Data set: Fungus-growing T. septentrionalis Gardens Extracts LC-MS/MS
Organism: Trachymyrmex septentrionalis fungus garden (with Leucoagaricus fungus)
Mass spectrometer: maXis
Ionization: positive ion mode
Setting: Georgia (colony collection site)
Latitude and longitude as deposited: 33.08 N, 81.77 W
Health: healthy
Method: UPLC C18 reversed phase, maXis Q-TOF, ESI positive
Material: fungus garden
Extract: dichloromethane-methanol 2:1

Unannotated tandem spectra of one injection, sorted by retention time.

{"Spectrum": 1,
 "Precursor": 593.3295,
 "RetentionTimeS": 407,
 "mz": [109.100, 113.060, 133.086, 174.876, 200.105, 205.001, 231.185, 242.295, 262.256, 264.077, 294.052, 339.168, 344.960, 350.221, 365.207, 379.202, 447.143, 447.201, 459.261, 465.283, 478.242, 479.348, 558.208, 593.330],
 "intensity": [5, 8, 5, 6, 7, 5, 4, 6, 7, 5, 6, 4, 6, 2, 5, 3, 3, 3, 6, 6, 7, 5, 5, 100]}

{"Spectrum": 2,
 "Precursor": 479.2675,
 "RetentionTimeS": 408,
 "mz": [155.052, 156.057, 157.059, 183.078, 184.096, 185.080, 189.055, 205.037, 206.043, 217.153, 229.044, 245.058, 299.121, 301.161, 316.134, 317.153, 318.096, 318.164, 319.177, 350.152, 366.135, 368.132, 369.133, 375.259, 380.201, 471.087, 477.316, 479.272],
 "intensity": [7, 77, 32, 17, 17, 10, 10, 12, 16, 6, 9, 7, 13, 8, 9, 11, 11, 87, 17, 12, 8, 6, 9, 12, 6, 7, 13, 100]}

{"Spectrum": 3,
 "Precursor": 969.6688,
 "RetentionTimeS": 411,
 "mz": [115.070, 175.099, 257.136, 277.091, 337.199, 347.000, 363.261, 402.106, 418.261, 443.195, 454.348, 458.260, 465.150, 498.286, 532.988, 539.283, 551.204, 622.012, 674.905, 705.660, 755.343, 788.396, 843.440, 904.992, 926.378, 966.720, 967.903, 969.669],
 "intensity": [3, 6, 4, 3, 3, 5, 5, 5, 3, 3, 3, 6, 6, 3, 3, 3, 3, 3, 4, 5, 4, 6, 3, 3, 3, 3, 4, 100]}

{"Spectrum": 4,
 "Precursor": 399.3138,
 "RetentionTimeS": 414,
 "mz": [105.071, 154.049, 156.093, 172.090, 204.101, 210.050, 216.984, 219.080, 235.096, 249.913, 263.030, 309.970, 310.133, 313.197, 320.203, 331.066, 355.936, 361.106, 375.161, 376.172, 377.203, 378.218, 399.308],
 "intensity": [14, 12, 5, 21, 8, 7, 11, 12, 18, 10, 9, 4, 7, 12, 13, 9, 10, 13, 19, 11, 7, 11, 100]}

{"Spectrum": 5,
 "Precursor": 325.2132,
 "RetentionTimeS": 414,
 "mz": [132.993, 167.108, 186.222, 202.109, 205.089, 265.332, 325.211],
 "intensity": [35, 37, 53, 36, 28, 31, 100]}

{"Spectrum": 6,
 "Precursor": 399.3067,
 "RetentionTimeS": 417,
 "mz": [115.954, 133.972, 134.972, 155.020, 164.982, 166.062, 181.972, 225.080, 229.001, 231.156, 233.030, 261.042, 271.087, 305.265, 307.115, 323.158, 325.199, 333.926, 341.112, 341.186, 342.193, 357.161, 359.198, 360.195, 363.967, 373.964, 375.164, 399.307],
 "intensity": [6, 6, 5, 8, 7, 5, 5, 6, 6, 4, 6, 7, 8, 5, 5, 5, 7, 5, 6, 19, 7, 14, 13, 6, 6, 6, 7, 100]}

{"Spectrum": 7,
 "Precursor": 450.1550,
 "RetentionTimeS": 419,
 "mz": [107.049, 122.064, 128.059, 133.108, 135.080, 136.020, 136.082, 147.119, 149.102, 166.065, 169.062, 202.168, 227.141, 236.114, 260.006, 262.259, 265.150, 269.147, 279.164, 283.178, 316.088, 317.083, 318.081, 349.081, 394.087, 395.104, 447.297, 450.153],
 "intensity": [4, 3, 5, 3, 100, 4, 7, 4, 5, 5, 5, 3, 3, 4, 5, 3, 4, 5, 3, 4, 20, 5, 5, 2, 4, 3, 3, 13]}

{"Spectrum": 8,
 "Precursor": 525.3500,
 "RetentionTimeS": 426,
 "mz": [112.114, 115.087, 123.115, 153.056, 157.125, 175.128, 195.074, 211.031, 234.144, 239.123, 315.207, 327.193, 339.230, 353.125, 361.276, 382.282, 389.236, 417.276, 429.274, 429.307, 440.168, 447.236, 467.227, 494.302, 495.835, 505.329, 522.197, 525.348],
 "intensity": [3, 3, 4, 3, 4, 4, 4, 4, 4, 2, 4, 3, 4, 4, 4, 4, 4, 3, 3, 3, 3, 3, 3, 5, 3, 2, 3, 100]}

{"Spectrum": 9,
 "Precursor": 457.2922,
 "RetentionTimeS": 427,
 "mz": [135.044, 139.033, 143.085, 159.107, 161.105, 165.053, 165.090, 166.091, 171.113, 175.152, 181.052, 185.097, 185.135, 226.153, 237.176, 251.174, 253.205, 267.182, 293.171, 325.206, 331.098, 372.250, 395.223, 413.056, 414.174, 439.317, 457.294],
 "intensity": [5, 5, 5, 4, 3, 4, 7, 4, 3, 3, 4, 3, 3, 4, 5, 6, 3, 3, 2, 3, 3, 4, 7, 3, 2, 3, 100]}

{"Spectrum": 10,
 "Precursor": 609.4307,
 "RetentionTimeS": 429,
 "mz": [133.085, 144.081, 169.129, 175.152, 181.154, 183.106, 242.157, 256.081, 257.221, 284.211, 303.121, 304.054, 305.231, 307.206, 308.207, 308.234, 309.205, 311.349, 319.266, 325.190, 401.202, 421.208, 460.993, 484.203, 515.307, 547.232, 551.368, 573.457],
 "intensity": [7, 10, 10, 9, 9, 12, 22, 8, 6, 8, 8, 10, 9, 100, 20, 10, 11, 11, 8, 13, 7, 12, 12, 7, 8, 9, 9, 8]}

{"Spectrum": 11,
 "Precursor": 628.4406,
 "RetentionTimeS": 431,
 "mz": [325.213, 326.218, 327.228, 328.231, 343.227],
 "intensity": [100, 23, 19, 3, 3]}

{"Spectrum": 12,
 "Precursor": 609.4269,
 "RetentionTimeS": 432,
 "mz": [153.101, 177.016, 177.099, 181.006, 230.154, 243.113, 253.117, 259.248, 260.125, 285.216, 286.225, 287.232, 288.132, 288.243, 303.239, 305.244, 305.318, 307.202, 307.264, 308.205, 309.251, 325.194, 326.207, 327.235, 388.726, 396.365, 449.261, 501.320],
 "intensity": [6, 4, 4, 4, 5, 4, 4, 4, 4, 4, 5, 4, 3, 5, 4, 10, 4, 100, 5, 34, 7, 4, 5, 6, 5, 4, 4, 5]}

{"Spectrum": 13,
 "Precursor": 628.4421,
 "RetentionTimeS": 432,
 "mz": [160.117, 177.090, 198.858, 271.220, 306.170, 311.324, 325.214, 326.215, 327.236, 328.229, 353.230, 357.244, 378.333, 379.215, 407.928, 423.261, 493.299, 503.257, 565.387, 566.051, 596.284, 625.039],
 "intensity": [4, 3, 2, 3, 3, 4, 100, 27, 14, 5, 3, 3, 2, 3, 2, 3, 3, 3, 3, 3, 3, 3]}

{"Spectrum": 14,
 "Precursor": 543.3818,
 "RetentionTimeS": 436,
 "mz": [117.088, 157.085, 157.121, 175.137, 186.122, 205.119, 251.185, 255.152, 257.087, 283.266, 313.196, 323.167, 329.195, 331.204, 349.257, 379.112, 389.252, 390.353, 429.282, 445.277, 447.237, 447.285, 448.305, 483.187, 487.348, 505.334, 505.540, 506.349],
 "intensity": [38, 18, 34, 40, 15, 14, 15, 26, 16, 12, 45, 17, 21, 45, 12, 14, 100, 14, 27, 23, 24, 57, 15, 14, 32, 46, 12, 18]}

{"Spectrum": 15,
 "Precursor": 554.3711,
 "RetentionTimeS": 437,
 "mz": [115.071, 117.090, 117.106, 123.128, 171.005, 216.185, 233.174, 257.223, 305.131, 331.203, 340.332, 341.338, 390.256, 390.292, 419.251, 447.290, 448.295, 452.372, 460.106, 468.450, 497.279, 505.319, 506.348, 534.283, 551.351, 551.864, 552.418, 554.369],
 "intensity": [2, 2, 2, 2, 2, 2, 3, 2, 2, 2, 5, 3, 4, 2, 2, 4, 2, 2, 2, 2, 2, 3, 3, 2, 2, 2, 2, 100]}

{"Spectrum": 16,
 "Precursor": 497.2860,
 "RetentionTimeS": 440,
 "mz": [109.101, 139.080, 149.062, 161.097, 167.023, 185.081, 203.138, 212.149, 231.052, 237.156, 239.059, 241.159, 259.246, 282.153, 296.196, 302.711, 311.201, 353.208, 356.232, 371.131, 383.180, 412.289, 435.268, 495.279, 495.315, 495.360, 497.283],
 "intensity": [18, 25, 17, 13, 18, 12, 9, 13, 8, 9, 8, 13, 8, 11, 13, 13, 11, 10, 8, 5, 12, 7, 16, 16, 13, 8, 100]}

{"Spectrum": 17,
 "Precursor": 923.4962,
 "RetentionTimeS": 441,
 "mz": [135.064, 146.977, 162.099, 173.080, 185.071, 196.058, 211.134, 223.138, 323.845, 334.215, 341.185, 390.300, 439.319, 451.278, 451.356, 481.301, 482.286, 495.306, 496.301, 570.860, 624.192, 644.028, 703.361, 782.429, 790.008, 845.759, 921.730, 923.500],
 "intensity": [2, 3, 2, 2, 2, 2, 2, 2, 3, 2, 2, 2, 2, 2, 2, 8, 3, 2, 3, 2, 2, 4, 2, 2, 2, 2, 2, 100]}

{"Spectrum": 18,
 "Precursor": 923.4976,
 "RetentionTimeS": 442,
 "mz": [258.994, 264.191, 347.961, 357.172, 403.120, 443.240, 451.308, 477.301, 481.293, 557.849, 563.286, 606.565, 644.186, 650.352, 663.319, 666.677, 688.011, 700.387, 785.452, 796.473, 807.079, 807.122, 810.479, 835.203, 840.471, 867.167, 921.918, 923.500],
 "intensity": [7, 7, 7, 10, 6, 6, 12, 6, 38, 6, 7, 11, 9, 6, 7, 8, 11, 7, 8, 7, 8, 7, 8, 7, 9, 7, 9, 100]}

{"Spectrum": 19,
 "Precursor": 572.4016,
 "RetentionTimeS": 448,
 "mz": [95.090, 99.082, 117.089, 175.129, 233.165, 234.170, 291.161, 292.154, 293.170, 313.196, 331.207, 369.348, 369.370, 371.237, 389.247, 430.279, 447.295, 505.337, 506.341, 514.174, 562.363, 563.331, 563.389, 564.379, 565.370, 569.365, 569.864, 570.377],
 "intensity": [21, 33, 73, 28, 18, 19, 32, 22, 23, 41, 63, 19, 21, 29, 100, 29, 87, 37, 32, 20, 20, 24, 31, 20, 23, 46, 23, 27]}

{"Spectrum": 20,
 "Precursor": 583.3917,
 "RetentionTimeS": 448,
 "mz": [117.094, 176.141, 233.175, 302.204, 313.197, 331.217, 335.158, 353.222, 368.374, 387.259, 389.243, 390.262, 391.262, 403.280, 407.260, 425.304, 447.296, 448.246, 471.029, 504.336, 505.341, 506.332, 558.016, 561.373, 580.332, 581.313, 581.385, 583.393],
 "intensity": [3, 2, 2, 2, 3, 2, 2, 2, 2, 2, 10, 2, 2, 2, 2, 2, 6, 2, 2, 2, 3, 3, 5, 3, 2, 2, 4, 100]}

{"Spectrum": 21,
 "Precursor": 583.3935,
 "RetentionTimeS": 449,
 "mz": [115.074, 117.090, 157.122, 175.132, 233.169, 236.161, 246.191, 263.242, 277.206, 305.120, 307.147, 331.195, 344.212, 388.254, 389.250, 393.985, 398.214, 405.228, 446.272, 448.287, 468.238, 475.980, 505.349, 515.200, 527.295, 558.021, 563.378, 583.388],
 "intensity": [2, 3, 2, 5, 3, 2, 2, 2, 2, 2, 3, 3, 2, 2, 8, 2, 2, 3, 2, 2, 2, 2, 2, 2, 2, 6, 2, 100]}

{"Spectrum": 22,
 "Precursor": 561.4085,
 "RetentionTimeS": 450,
 "mz": [97.067, 99.047, 99.080, 101.062, 108.088, 115.072, 117.090, 123.125, 133.085, 157.123, 173.077, 175.133, 193.149, 218.119, 228.100, 237.146, 239.140, 240.149, 250.164, 259.235, 281.146, 289.176, 308.216, 343.204, 344.206, 345.210, 355.210, 367.270],
 "intensity": [12, 17, 31, 12, 16, 19, 96, 13, 13, 26, 14, 100, 14, 13, 15, 12, 92, 28, 13, 13, 13, 13, 11, 38, 40, 16, 12, 19]}

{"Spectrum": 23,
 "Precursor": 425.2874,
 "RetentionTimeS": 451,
 "mz": [119.084, 139.060, 140.073, 144.095, 166.070, 193.100, 203.031, 203.108, 219.005, 240.083, 241.092, 247.151, 248.068, 249.162, 250.170, 251.101, 262.007, 266.088, 294.080, 299.089, 303.201, 346.073, 357.240, 361.176, 379.227, 407.318, 423.270, 425.287],
 "intensity": [7, 5, 7, 7, 7, 6, 6, 5, 12, 7, 8, 6, 5, 7, 7, 6, 9, 5, 9, 6, 6, 7, 6, 8, 8, 7, 6, 100]}

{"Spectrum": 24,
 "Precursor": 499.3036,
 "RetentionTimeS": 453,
 "mz": [149.117, 165.086, 166.091, 167.990, 181.123, 187.159, 236.130, 238.169, 253.168, 283.115, 295.201, 297.158, 333.182, 366.207, 374.166, 419.334, 438.202, 442.286, 442.807, 449.202, 465.299, 499.299],
 "intensity": [7, 18, 6, 3, 15, 6, 12, 4, 5, 7, 6, 7, 6, 6, 6, 4, 6, 6, 9, 5, 5, 100]}

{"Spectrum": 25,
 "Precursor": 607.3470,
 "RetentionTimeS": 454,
 "mz": [146.092, 164.051, 224.132, 227.130, 247.082, 249.021, 255.208, 300.909, 310.291, 314.254, 325.212, 379.171, 380.171, 417.257, 423.260, 435.200, 436.215, 552.338, 573.241, 587.372, 598.792, 599.590, 604.387, 604.876, 605.340, 605.486, 605.592, 607.344],
 "intensity": [3, 5, 4, 4, 3, 3, 4, 3, 6, 3, 3, 13, 4, 4, 4, 3, 3, 3, 5, 3, 3, 2, 9, 2, 3, 3, 6, 100]}

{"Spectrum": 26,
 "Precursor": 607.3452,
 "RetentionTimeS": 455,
 "mz": [121.048, 137.129, 161.112, 191.102, 192.098, 207.146, 215.177, 217.088, 222.081, 231.005, 240.144, 280.899, 307.258, 369.113, 379.175, 380.167, 397.163, 413.226, 414.216, 435.153, 436.196, 439.317, 499.010, 521.175, 547.216, 551.320, 604.373, 607.342],
 "intensity": [2, 1, 3, 2, 2, 2, 2, 4, 2, 2, 2, 2, 2, 2, 13, 2, 3, 2, 2, 2, 4, 3, 2, 2, 2, 2, 2, 100]}

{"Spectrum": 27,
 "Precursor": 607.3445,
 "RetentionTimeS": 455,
 "mz": [165.082, 185.082, 233.182, 242.091, 274.211, 287.176, 311.800, 317.291, 325.230, 337.021, 346.268, 379.122, 379.162, 386.989, 407.108, 407.199, 435.189, 436.157, 437.191, 461.260, 496.228, 518.410, 539.207, 548.355, 551.332, 560.259, 604.223, 607.350],
 "intensity": [2, 3, 3, 2, 1, 2, 2, 2, 2, 2, 2, 2, 7, 2, 1, 2, 7, 1, 2, 3, 3, 1, 3, 1, 2, 2, 2, 100]}

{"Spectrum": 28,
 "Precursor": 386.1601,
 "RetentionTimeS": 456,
 "mz": [107.049, 108.086, 117.069, 118.089, 121.064, 133.065, 133.101, 134.101, 135.081, 137.026, 137.134, 145.104, 147.116, 159.120, 166.971, 167.993, 168.990, 183.158, 187.150, 188.161, 201.174, 225.048, 260.019, 300.059, 321.242, 384.286, 384.342, 386.159],
 "intensity": [44, 10, 16, 14, 17, 15, 32, 15, 43, 12, 15, 13, 27, 15, 12, 51, 18, 11, 22, 14, 15, 14, 100, 11, 15, 12, 17, 55]}

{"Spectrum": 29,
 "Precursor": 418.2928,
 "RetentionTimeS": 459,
 "mz": [105.067, 119.046, 149.093, 155.077, 164.916, 166.980, 167.991, 169.098, 175.112, 182.080, 186.010, 187.083, 189.167, 197.105, 211.903, 220.023, 250.013, 253.156, 255.958, 259.992, 260.025, 286.035, 306.169, 321.037, 334.201, 364.082, 364.115, 418.291],
 "intensity": [41, 13, 14, 14, 17, 24, 31, 29, 11, 22, 15, 18, 14, 26, 21, 18, 14, 34, 20, 16, 13, 43, 32, 14, 16, 59, 21, 100]}

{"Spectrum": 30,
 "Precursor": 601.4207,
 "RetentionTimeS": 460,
 "mz": [99.083, 115.074, 157.119, 175.132, 193.078, 197.113, 233.179, 255.155, 273.199, 290.918, 313.197, 331.205, 349.262, 389.252, 429.255, 431.246, 445.282, 447.290, 448.314, 463.263, 505.345, 506.336, 542.308, 543.377, 554.482, 561.358, 563.374, 564.388],
 "intensity": [22, 36, 21, 98, 21, 21, 27, 27, 23, 20, 39, 42, 21, 90, 31, 21, 33, 100, 29, 22, 61, 28, 20, 38, 20, 21, 36, 21]}

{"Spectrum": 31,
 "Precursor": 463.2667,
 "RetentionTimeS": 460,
 "mz": [105.071, 150.025, 151.113, 156.056, 175.070, 184.084, 195.120, 241.092, 241.195, 242.205, 251.169, 281.065, 281.176, 295.206, 301.162, 302.163, 303.183, 318.159, 319.136, 351.147, 353.143, 355.221, 369.266, 461.230, 461.333, 463.270],
 "intensity": [25, 20, 10, 20, 13, 13, 19, 13, 7, 18, 13, 13, 19, 12, 14, 37, 19, 13, 11, 11, 11, 10, 13, 10, 32, 100]}

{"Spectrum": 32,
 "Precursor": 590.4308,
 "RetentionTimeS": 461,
 "mz": [99.082, 100.078, 115.076, 133.104, 137.103, 157.121, 159.123, 169.994, 175.132, 176.140, 194.126, 229.118, 231.166, 233.174, 234.146, 244.128, 247.094, 251.190, 266.265, 291.220, 337.235, 418.222, 422.187, 425.313, 426.663, 470.316, 478.237, 530.344],
 "intensity": [44, 14, 55, 17, 23, 56, 15, 14, 100, 17, 18, 16, 20, 15, 14, 31, 14, 29, 15, 16, 14, 21, 19, 21, 14, 18, 19, 67]}

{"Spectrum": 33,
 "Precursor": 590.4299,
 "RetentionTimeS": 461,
 "mz": [97.076, 99.080, 101.057, 115.072, 117.089, 157.118, 175.130, 179.076, 187.075, 188.139, 201.131, 215.994, 233.175, 271.192, 309.222, 309.250, 323.160, 341.131, 367.264, 425.321, 448.369, 452.179, 487.442, 530.336, 533.255, 587.268, 587.406, 588.345],
 "intensity": [35, 51, 22, 100, 44, 71, 75, 28, 30, 33, 32, 28, 88, 31, 59, 27, 26, 24, 30, 40, 31, 23, 27, 37, 24, 22, 67, 54]}

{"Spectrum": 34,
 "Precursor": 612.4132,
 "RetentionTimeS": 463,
 "mz": [105.070, 117.088, 176.102, 177.122, 186.125, 205.115, 233.174, 248.133, 251.094, 279.008, 290.140, 311.302, 384.185, 389.245, 396.326, 407.248, 409.336, 426.218, 443.255, 445.274, 463.281, 487.399, 505.335, 506.345, 549.307, 571.174, 610.240, 612.415],
 "intensity": [2, 2, 2, 2, 5, 3, 3, 2, 3, 2, 2, 2, 3, 3, 2, 2, 2, 2, 4, 2, 2, 2, 4, 2, 3, 5, 5, 100]}

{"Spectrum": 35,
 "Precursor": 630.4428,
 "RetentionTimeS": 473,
 "mz": [117.092, 159.140, 175.136, 177.136, 197.117, 233.177, 255.159, 291.212, 309.222, 313.199, 326.171, 327.234, 331.213, 371.239, 387.236, 389.253, 390.256, 429.275, 445.271, 447.298, 448.285, 505.337, 506.348, 520.294, 561.368, 563.375, 621.417, 626.940],
 "intensity": [22, 14, 33, 10, 17, 37, 10, 10, 10, 48, 12, 10, 34, 17, 15, 100, 20, 21, 11, 71, 29, 43, 12, 12, 10, 25, 21, 10]}

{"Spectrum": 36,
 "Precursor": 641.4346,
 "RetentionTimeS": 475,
 "mz": [117.090, 157.107, 196.861, 233.178, 234.190, 236.164, 241.068, 255.098, 255.165, 283.261, 307.988, 331.201, 332.231, 332.308, 357.078, 369.309, 389.244, 391.313, 447.291, 487.326, 503.307, 505.339, 506.329, 508.326, 563.419, 619.335, 639.365, 641.435],
 "intensity": [4, 2, 2, 2, 2, 2, 2, 2, 2, 1, 2, 2, 1, 2, 2, 1, 3, 2, 4, 2, 1, 3, 2, 2, 2, 2, 2, 100]}

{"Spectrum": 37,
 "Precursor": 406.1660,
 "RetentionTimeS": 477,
 "mz": [119.084, 155.084, 156.092, 167.994, 168.093, 168.992, 169.098, 169.986, 173.048, 173.132, 183.111, 201.164, 210.140, 214.132, 232.139, 239.180, 240.188, 243.198, 253.126, 263.139, 295.149, 363.267, 369.048, 406.169],
 "intensity": [12, 40, 17, 100, 7, 16, 9, 10, 10, 10, 6, 8, 10, 10, 7, 58, 12, 8, 11, 5, 13, 7, 5, 13]}

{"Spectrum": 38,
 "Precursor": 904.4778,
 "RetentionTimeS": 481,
 "mz": [146.979, 184.094, 234.160, 260.924, 285.001, 297.013, 303.979, 305.981, 306.984, 325.270, 350.267, 355.135, 386.153, 414.282, 465.258, 548.151, 593.270, 599.514, 603.537, 622.038, 623.057, 629.344, 630.350, 636.468, 769.425, 780.570, 802.549, 904.476],
 "intensity": [5, 6, 5, 7, 5, 6, 11, 100, 38, 6, 5, 7, 6, 5, 7, 6, 8, 6, 8, 6, 5, 5, 6, 5, 5, 5, 9, 26]}

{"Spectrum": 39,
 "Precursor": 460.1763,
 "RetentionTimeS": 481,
 "mz": [105.071, 115.966, 119.105, 136.023, 159.082, 161.099, 162.049, 167.082, 171.116, 179.989, 189.074, 195.082, 209.135, 210.144, 211.197, 216.147, 222.063, 222.107, 236.124, 237.128, 238.131, 245.050, 249.128, 261.120, 293.192, 294.204, 300.049, 356.115],
 "intensity": [5, 4, 4, 3, 7, 4, 4, 6, 5, 5, 3, 3, 41, 6, 5, 4, 4, 11, 3, 100, 13, 4, 3, 3, 20, 8, 5, 24]}

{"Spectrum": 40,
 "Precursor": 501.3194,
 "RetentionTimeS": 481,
 "mz": [95.050, 125.095, 135.083, 144.064, 151.076, 187.116, 191.047, 198.142, 229.100, 229.153, 231.075, 247.075, 275.143, 280.074, 280.114, 308.258, 321.162, 332.682, 339.226, 340.237, 344.898, 383.316, 457.310, 461.297, 463.313, 480.330, 498.337, 501.319],
 "intensity": [3, 5, 2, 4, 3, 3, 2, 3, 3, 3, 2, 4, 4, 2, 2, 2, 2, 3, 11, 2, 2, 2, 2, 3, 2, 2, 2, 100]}

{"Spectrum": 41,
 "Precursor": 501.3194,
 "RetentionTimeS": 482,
 "mz": [159.087, 184.072, 187.095, 199.965, 219.092, 221.106, 226.001, 227.125, 263.096, 268.301, 279.093, 307.205, 338.021, 339.233, 362.298, 374.790, 392.206, 451.348, 478.338, 499.395, 501.322],
 "intensity": [2, 3, 3, 3, 4, 3, 3, 3, 2, 4, 3, 2, 1, 3, 4, 1, 3, 2, 2, 1, 100]}

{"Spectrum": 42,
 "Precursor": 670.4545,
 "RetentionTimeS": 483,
 "mz": [134.034, 157.106, 162.906, 233.176, 239.146, 285.146, 293.100, 314.192, 323.022, 346.310, 347.308, 372.162, 390.190, 429.282, 439.246, 447.283, 501.309, 505.337, 539.234, 545.366, 561.371, 563.373, 575.513, 622.030, 623.031, 624.065, 664.609, 670.454],
 "intensity": [2, 6, 2, 3, 2, 2, 2, 2, 2, 2, 3, 2, 2, 2, 2, 3, 2, 4, 2, 2, 2, 6, 6, 6, 3, 2, 3, 100]}

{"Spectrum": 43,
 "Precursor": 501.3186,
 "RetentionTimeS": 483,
 "mz": [161.126, 169.076, 176.066, 201.109, 223.071, 225.144, 227.747, 259.233, 260.146, 289.091, 318.849, 339.232, 439.767, 459.382, 494.903, 499.299, 501.319],
 "intensity": [6, 4, 5, 5, 2, 6, 2, 3, 3, 3, 5, 2, 6, 2, 1, 3, 100]}

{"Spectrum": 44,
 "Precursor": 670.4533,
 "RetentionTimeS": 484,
 "mz": [115.072, 117.090, 176.142, 186.119, 233.165, 239.230, 263.236, 298.164, 308.230, 371.234, 372.136, 389.246, 396.275, 411.232, 448.293, 494.229, 505.240, 505.342, 565.448, 575.493, 619.398, 621.425, 622.026, 622.441, 623.014, 635.435, 654.187, 670.451],
 "intensity": [1, 2, 2, 2, 4, 3, 1, 1, 1, 3, 1, 3, 2, 1, 1, 2, 3, 3, 1, 4, 2, 3, 5, 1, 3, 1, 1, 100]}

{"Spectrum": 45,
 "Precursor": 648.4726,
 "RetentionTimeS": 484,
 "mz": [99.085, 108.085, 115.073, 117.088, 157.121, 175.129, 175.185, 231.153, 233.179, 239.084, 262.015, 264.122, 289.214, 291.210, 298.166, 333.181, 351.174, 353.206, 367.266, 367.331, 425.307, 475.245, 479.293, 568.411, 590.401, 644.983, 645.424, 646.430],
 "intensity": [34, 53, 47, 91, 56, 100, 26, 27, 44, 25, 22, 31, 24, 24, 26, 22, 26, 33, 35, 23, 45, 22, 24, 62, 82, 30, 22, 87]}

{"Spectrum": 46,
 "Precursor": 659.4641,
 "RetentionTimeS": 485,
 "mz": [115.075, 117.090, 136.082, 151.020, 173.082, 175.133, 186.086, 193.147, 215.158, 233.174, 313.193, 389.249, 390.257, 429.210, 429.265, 445.268, 447.288, 448.304, 487.315, 502.314, 504.325, 505.335, 506.329, 530.353, 561.348, 563.375, 564.381, 621.419],
 "intensity": [33, 78, 23, 18, 20, 100, 20, 19, 21, 60, 30, 68, 22, 19, 18, 18, 59, 30, 22, 20, 22, 80, 48, 22, 20, 29, 20, 50]}

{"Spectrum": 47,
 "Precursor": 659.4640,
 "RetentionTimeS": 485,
 "mz": [99.077, 115.073, 117.090, 118.094, 157.120, 175.131, 186.124, 233.174, 255.138, 313.194, 331.202, 371.237, 387.237, 389.248, 390.253, 429.290, 445.273, 447.294, 448.292, 503.306, 505.335, 506.343, 545.361, 561.365, 563.381, 621.409, 657.463, 659.467],
 "intensity": [17, 21, 63, 27, 20, 92, 19, 38, 12, 35, 20, 29, 14, 100, 16, 13, 17, 74, 13, 13, 61, 27, 14, 15, 66, 20, 15, 13]}

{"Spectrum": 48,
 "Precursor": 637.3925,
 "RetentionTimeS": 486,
 "mz": [118.077, 131.064, 167.104, 171.115, 191.071, 193.084, 194.012, 198.966, 205.087, 211.034, 211.095, 221.118, 223.094, 227.087, 233.150, 251.138, 271.118, 293.156, 325.166, 350.189, 353.321, 361.177, 425.278, 437.229, 465.252, 554.396, 577.386, 635.379],
 "intensity": [21, 17, 14, 15, 16, 37, 17, 15, 23, 22, 100, 18, 15, 15, 17, 14, 44, 14, 19, 15, 16, 21, 17, 17, 28, 16, 48, 43]}

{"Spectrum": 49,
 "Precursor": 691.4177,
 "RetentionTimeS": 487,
 "mz": [145.098, 184.884, 191.149, 193.082, 199.997, 220.163, 249.119, 279.126, 280.131, 281.164, 327.190, 363.311, 391.260, 395.282, 435.291, 436.263, 456.275, 457.273, 477.360, 549.468, 573.179, 575.505, 592.525, 602.029, 630.407, 688.424, 689.435, 691.416],
 "intensity": [5, 5, 7, 4, 5, 5, 5, 5, 5, 4, 3, 4, 4, 4, 3, 6, 4, 4, 5, 4, 3, 5, 6, 5, 3, 10, 8, 100]}

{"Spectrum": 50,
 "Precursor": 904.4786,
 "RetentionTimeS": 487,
 "mz": [146.987, 165.054, 173.136, 188.060, 195.109, 203.060, 228.891, 303.986, 304.990, 305.980, 306.984, 307.968, 307.991, 323.986, 327.006, 366.206, 448.258, 505.253, 600.512, 621.456, 625.231, 636.462, 738.504, 759.444, 788.398, 811.470, 887.571, 904.478],
 "intensity": [6, 6, 4, 4, 3, 3, 3, 10, 3, 100, 16, 6, 9, 3, 3, 3, 3, 3, 4, 3, 3, 3, 3, 3, 3, 3, 4, 31]}

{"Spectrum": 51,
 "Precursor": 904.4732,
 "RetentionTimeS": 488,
 "mz": [146.978, 190.100, 194.117, 276.083, 302.973, 303.982, 304.982, 305.980, 306.980, 308.014, 354.190, 365.189, 401.228, 446.306, 465.241, 506.243, 513.237, 551.346, 599.506, 622.356, 625.266, 627.455, 649.351, 697.503, 823.802, 882.147, 886.474, 904.478],
 "intensity": [3, 2, 2, 3, 3, 4, 3, 100, 20, 3, 3, 4, 3, 2, 4, 3, 3, 3, 3, 3, 3, 2, 3, 3, 2, 2, 3, 30]}
